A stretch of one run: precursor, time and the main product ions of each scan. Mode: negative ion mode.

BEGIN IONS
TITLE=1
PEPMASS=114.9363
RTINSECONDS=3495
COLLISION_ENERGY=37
114.936 100
91.145 4
72.368 7
71.014 5
52.626 4
END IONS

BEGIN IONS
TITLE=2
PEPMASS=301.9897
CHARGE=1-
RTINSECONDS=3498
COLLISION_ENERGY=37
126.905 100
102.056 3
END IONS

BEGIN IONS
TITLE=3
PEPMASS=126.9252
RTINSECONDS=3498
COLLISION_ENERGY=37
126.905 100
END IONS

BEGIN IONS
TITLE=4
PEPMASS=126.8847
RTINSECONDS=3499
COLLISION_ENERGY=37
126.905 100
END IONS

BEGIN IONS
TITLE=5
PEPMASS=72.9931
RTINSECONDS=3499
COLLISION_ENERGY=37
72.993 100
64.502 19
END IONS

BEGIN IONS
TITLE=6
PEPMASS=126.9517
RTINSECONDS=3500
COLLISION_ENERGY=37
127.050 1
126.905 100
END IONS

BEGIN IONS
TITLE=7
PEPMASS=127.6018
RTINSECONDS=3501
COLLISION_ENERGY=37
105.379 88
74.637 96
67.614 100
56.124 89
55.111 76
END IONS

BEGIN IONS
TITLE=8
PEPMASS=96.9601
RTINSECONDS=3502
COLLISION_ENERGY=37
96.960 100
79.957 3
78.959 5
60.992 3
52.941 3
END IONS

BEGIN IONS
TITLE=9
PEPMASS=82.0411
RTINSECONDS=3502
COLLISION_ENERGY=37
71.266 100
52.173 98
END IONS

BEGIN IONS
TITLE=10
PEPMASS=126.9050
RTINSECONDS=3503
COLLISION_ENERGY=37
126.905 100
END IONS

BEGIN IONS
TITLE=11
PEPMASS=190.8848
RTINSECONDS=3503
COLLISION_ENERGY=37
190.885 100
174.890 39
156.127 3
126.906 3
57.936 2
END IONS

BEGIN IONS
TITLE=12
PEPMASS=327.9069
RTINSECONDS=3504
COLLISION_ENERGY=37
126.905 100
END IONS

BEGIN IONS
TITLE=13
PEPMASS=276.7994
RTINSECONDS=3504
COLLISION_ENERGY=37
276.800 100
160.278 3
126.905 89
76.248 2
65.439 4
END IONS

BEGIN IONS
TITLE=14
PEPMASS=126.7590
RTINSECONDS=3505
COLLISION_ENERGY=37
126.905 100
END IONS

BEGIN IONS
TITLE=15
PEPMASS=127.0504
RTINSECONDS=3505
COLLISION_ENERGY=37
126.905 100
END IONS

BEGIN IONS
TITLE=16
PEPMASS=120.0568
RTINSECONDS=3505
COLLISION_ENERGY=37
120.057 100
106.794 8
95.966 8
82.842 9
81.958 9
63.325 8
61.558 8
END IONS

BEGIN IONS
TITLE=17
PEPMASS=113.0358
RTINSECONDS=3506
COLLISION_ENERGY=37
104.786 5
74.181 4
68.996 100
62.186 5
53.055 4
END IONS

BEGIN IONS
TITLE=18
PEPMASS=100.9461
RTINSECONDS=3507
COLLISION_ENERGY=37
100.946 100
84.951 4
END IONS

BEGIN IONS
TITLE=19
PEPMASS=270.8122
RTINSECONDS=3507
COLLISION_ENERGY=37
126.905 100
END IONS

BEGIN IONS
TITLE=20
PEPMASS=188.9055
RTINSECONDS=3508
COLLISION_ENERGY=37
165.715 100
107.360 78
62.708 81
56.441 92
50.899 81
END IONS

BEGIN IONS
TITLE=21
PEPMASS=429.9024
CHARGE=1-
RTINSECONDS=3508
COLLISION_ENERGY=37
126.905 100
102.056 4
95.123 3
87.439 3
80.790 3
75.159 3
72.498 4
64.410 3
64.288 3
55.262 3
END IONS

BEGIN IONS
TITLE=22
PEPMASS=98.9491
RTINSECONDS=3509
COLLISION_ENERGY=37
98.949 100
82.954 4
END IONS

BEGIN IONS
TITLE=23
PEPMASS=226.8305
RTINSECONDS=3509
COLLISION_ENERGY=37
226.831 100
99.926 63
72.332 3
59.853 2
56.082 2
55.715 2
END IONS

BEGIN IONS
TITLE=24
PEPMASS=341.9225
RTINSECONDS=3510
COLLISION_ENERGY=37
126.905 100
72.640 3
END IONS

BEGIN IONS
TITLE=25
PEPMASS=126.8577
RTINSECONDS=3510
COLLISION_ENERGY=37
126.905 100
END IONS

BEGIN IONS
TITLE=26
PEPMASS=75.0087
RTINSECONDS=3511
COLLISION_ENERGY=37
75.009 100
72.993 7
END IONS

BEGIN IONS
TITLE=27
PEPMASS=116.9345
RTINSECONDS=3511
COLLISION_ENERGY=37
116.936 84
99.926 12
90.010 18
73.030 100
64.049 7
57.993 8
END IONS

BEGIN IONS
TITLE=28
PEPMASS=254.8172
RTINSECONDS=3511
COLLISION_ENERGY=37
254.818 13
140.948 2
126.905 100
END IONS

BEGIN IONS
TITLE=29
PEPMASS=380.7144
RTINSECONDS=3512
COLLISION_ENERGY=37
380.715 12
126.905 100
END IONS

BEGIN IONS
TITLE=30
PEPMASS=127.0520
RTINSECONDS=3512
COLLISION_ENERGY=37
127.049 1
126.905 100
END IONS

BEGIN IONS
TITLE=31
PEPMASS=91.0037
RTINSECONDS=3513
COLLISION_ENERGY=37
74.112 68
71.796 76
71.620 71
62.252 73
59.861 86
50.003 100
END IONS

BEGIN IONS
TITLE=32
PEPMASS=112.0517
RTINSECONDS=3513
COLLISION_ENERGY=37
112.052 100
70.609 7
END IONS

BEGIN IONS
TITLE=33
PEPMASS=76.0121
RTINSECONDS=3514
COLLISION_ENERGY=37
76.012 100
71.939 17
55.565 10
END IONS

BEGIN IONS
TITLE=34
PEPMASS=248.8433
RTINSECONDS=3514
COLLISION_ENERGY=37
248.844 16
126.905 8
98.949 100
54.968 3
END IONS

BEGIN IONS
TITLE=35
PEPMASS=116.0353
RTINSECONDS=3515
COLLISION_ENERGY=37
109.891 10
89.015 100
53.066 9
END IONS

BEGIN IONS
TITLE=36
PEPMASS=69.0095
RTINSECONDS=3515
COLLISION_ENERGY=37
69.010 100
62.382 4
62.379 4
58.642 4
51.007 5
END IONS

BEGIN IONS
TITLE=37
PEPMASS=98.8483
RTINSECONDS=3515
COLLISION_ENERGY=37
82.954 100
END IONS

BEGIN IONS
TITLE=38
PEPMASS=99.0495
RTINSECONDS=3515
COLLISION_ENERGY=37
82.954 100
END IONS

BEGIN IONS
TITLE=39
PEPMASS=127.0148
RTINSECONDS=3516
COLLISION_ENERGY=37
127.049 1
126.905 100
END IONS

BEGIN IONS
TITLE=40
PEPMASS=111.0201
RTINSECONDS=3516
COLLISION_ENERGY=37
111.020 100
94.195 45
88.957 40
63.602 41
55.052 40
52.209 37
END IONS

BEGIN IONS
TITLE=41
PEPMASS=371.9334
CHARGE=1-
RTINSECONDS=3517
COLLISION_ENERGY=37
126.905 100
END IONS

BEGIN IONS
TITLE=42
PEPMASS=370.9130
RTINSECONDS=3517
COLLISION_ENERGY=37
280.312 6
267.460 6
260.701 5
213.379 6
211.278 5
209.289 6
130.351 6
129.339 6
126.905 100
102.050 6
100.365 5
89.496 5
82.811 6
74.639 5
END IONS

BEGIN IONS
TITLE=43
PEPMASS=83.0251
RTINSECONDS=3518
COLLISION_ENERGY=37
83.025 100
63.788 2
END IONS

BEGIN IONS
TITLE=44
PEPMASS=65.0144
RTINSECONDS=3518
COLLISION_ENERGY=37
65.015 100
64.007 7
END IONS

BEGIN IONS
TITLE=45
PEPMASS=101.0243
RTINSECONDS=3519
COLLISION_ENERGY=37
84.951 100
END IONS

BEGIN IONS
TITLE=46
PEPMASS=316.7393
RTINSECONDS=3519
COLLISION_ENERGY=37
316.740 100
126.905 26
108.129 4
92.146 3
62.584 3
60.614 3
END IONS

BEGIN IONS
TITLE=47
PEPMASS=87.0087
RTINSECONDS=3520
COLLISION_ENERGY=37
79.423 89
77.809 78
72.722 100
65.465 96
64.677 99
END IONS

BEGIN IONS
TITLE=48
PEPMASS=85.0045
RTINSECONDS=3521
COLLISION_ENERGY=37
85.004 100
57.993 8
END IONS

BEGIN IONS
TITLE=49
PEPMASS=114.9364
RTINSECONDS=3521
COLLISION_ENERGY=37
114.936 100
72.370 6
72.261 5
END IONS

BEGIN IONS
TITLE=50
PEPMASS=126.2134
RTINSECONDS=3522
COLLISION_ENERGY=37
72.284 100
58.375 37
END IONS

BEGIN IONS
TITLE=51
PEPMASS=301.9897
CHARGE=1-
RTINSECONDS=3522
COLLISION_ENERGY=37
126.905 100
102.056 2
END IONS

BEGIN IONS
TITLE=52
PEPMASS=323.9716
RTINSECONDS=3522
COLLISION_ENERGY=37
251.950 5
126.905 100
96.964 3
68.080 3
END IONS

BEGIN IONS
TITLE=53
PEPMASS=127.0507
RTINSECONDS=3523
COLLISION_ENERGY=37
126.905 100
END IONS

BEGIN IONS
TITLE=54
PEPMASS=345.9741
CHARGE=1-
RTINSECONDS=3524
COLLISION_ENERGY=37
147.811 9
104.376 9
100.946 100
83.921 8
77.380 10
END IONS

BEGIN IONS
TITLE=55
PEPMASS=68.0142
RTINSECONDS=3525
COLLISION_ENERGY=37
68.014 100
50.003 91
END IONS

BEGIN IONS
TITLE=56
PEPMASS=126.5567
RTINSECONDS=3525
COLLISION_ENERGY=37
127.049 1
126.905 100
END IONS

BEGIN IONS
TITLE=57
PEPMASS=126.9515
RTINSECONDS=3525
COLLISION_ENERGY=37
127.049 1
126.905 100
END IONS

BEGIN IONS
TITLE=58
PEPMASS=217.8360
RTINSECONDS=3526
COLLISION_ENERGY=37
217.836 100
158.956 5
126.906 46
118.109 6
END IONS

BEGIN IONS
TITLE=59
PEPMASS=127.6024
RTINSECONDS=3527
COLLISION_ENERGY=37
125.065 89
119.878 100
55.079 82
END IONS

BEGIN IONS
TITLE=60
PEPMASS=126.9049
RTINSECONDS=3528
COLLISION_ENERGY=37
126.905 100
END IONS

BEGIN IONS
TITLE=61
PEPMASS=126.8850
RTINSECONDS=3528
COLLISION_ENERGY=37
127.048 1
126.905 100
END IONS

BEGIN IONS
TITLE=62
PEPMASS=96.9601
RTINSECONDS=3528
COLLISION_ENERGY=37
96.960 100
82.964 5
79.957 5
78.959 8
END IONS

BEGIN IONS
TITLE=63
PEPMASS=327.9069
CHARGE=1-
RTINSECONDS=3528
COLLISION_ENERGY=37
126.905 100
END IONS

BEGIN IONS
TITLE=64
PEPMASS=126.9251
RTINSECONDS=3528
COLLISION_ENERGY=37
127.049 1
126.905 100
END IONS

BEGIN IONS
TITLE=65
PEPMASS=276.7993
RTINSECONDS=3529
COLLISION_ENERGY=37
276.800 90
126.905 100
END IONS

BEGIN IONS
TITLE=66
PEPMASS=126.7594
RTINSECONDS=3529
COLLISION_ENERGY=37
127.049 1
126.905 100
END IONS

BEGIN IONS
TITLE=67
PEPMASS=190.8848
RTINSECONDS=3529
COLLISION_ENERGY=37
190.885 100
174.890 34
71.004 2
54.079 2
END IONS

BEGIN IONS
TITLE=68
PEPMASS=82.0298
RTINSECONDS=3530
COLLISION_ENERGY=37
82.030 100
74.821 50
69.803 48
65.449 52
61.298 47
55.903 49
53.779 60
END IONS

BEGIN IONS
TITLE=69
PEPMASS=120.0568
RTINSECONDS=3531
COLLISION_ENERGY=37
120.057 100
99.963 9
71.997 8
62.917 6
END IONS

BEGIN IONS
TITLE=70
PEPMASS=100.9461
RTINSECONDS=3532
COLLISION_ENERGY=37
100.946 100
84.951 4
END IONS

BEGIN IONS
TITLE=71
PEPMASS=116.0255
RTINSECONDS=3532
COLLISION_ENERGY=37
116.026 92
89.015 100
57.977 11
END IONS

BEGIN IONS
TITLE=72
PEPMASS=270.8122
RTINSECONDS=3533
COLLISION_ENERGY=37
126.905 100
70.686 9
END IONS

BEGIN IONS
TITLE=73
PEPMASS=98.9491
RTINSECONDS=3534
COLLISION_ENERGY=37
98.949 100
82.954 4
END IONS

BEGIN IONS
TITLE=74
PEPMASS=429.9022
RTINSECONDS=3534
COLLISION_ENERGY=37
279.684 5
229.091 5
135.098 4
127.579 5
126.905 100
110.225 5
72.643 7
END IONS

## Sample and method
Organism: Mus musculus
Instrument: Thermo Q Exactive Plus Orbitrap
Sample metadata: time: 60 min after glutamine; material: primary hepatocytes; genotype: GLS2 knockout; treatment: 5 mM glutamine resupply after glutamine-free medium; chromatography: Other; HILICpak VT50 2D column (150 mm x 2.0 mm, 5 µm particle size, Shodex, Japan)
Project: GLS2KO vs WT mouse hepatocytes
